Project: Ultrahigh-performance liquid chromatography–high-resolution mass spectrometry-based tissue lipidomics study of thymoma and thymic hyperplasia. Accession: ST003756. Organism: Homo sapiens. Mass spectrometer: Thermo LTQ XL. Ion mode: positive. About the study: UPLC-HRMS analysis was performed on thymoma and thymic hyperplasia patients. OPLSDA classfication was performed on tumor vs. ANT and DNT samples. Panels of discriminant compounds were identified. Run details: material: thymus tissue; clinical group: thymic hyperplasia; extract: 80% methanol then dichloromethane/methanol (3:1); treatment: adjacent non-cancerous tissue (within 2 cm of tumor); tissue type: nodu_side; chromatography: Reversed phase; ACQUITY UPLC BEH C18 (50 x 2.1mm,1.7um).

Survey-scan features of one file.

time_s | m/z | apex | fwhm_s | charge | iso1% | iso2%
12 | 102.127 | 5.7e5 | 3 | - | - | -
16 | 102.127 | 5.9e5 | 13 | - | - | -
19 | 102.127 | 6.2e5 | 11 | - | - | -
26 | 384.348 | 2.4e6 | 10 | 1 | 25 | 2
26 | 338.342 | 1.5e5 | 9 | 1 | 16 | -
26 | 121.122 | 1.4e5 | 8 | - | - | -
27 | 406.330 | 3.5e5 | 5 | 1 | 13 | -
28 | 116.070 | 6.4e5 | 3 | - | - | -
28 | 132.102 | 5.3e5 | 3 | - | - | -
28 | 586.458 | 1.6e5 | 3 | - | - | -
29 | 118.086 | 1.8e6 | 3 | - | - | -
29 | 105.110 | 1.6e6 | 3 | 1 | 3 | -
29 | 137.046 | 9.4e5 | 3 | 1 | 2 | -
29 | 122.096 | 8.3e5 | 3 | - | - | -
29 | 126.022 | 7.8e5 | 3 | - | - | -
29 | 114.066 | 1.8e5 | 5 | - | - | -
29 | 339.157 | 1.7e5 | 4 | - | - | -
29 | 218.139 | 1.4e5 | 5 | - | - | -
30 | 162.113 | 5.8e6 | 4 | 1 | 6 | -
30 | 204.123 | 3.2e6 | 7 | 1 | 3 | -
30 | 132.077 | 1.3e6 | 4 | 1 | 2 | -
30 | 232.155 | 3.8e5 | 5 | 1 | 4 | -
30 | 148.004 | 2.8e5 | 5 | - | - | -
30 | 320.197 | 2.0e5 | 4 | 1 | 13 | -
30 | 246.171 | 1.7e5 | 6 | - | - | -
31 | 104.107 | 4.0e7 | 4 | 1 | 0 | -
31 | 203.118 | 8.5e6 | 7 | - | - | -
31 | 132.102 | 2.9e6 | 4 | 1 | 4 | -
31 | 105.110 | 2.0e6 | 6 | 1 | 1 | -
31 | 161.108 | 1.6e6 | 7 | 1 | 3 | 21
31 | 116.070 | 1.5e6 | 4 | - | - | -
31 | 147.077 | 6.5e5 | 10 | - | - | -
31 | 143.049 | 4.4e5 | 6 | - | - | -
31 | 159.028 | 2.7e5 | 4 | - | - | -
31 | 243.184 | 1.2e5 | 4 | - | - | -
32 | 173.108 | 6.1e6 | 7 | 1 | 10 | -
32 | 144.081 | 9.9e5 | 4 | - | - | -
32 | 175.002 | 8.6e5 | 5 | 1 | 2 | 2
32 | 156.042 | 3.9e5 | 4 | - | - | -
32 | 365.157 | 3.8e5 | 5 | 1 | 6 | -
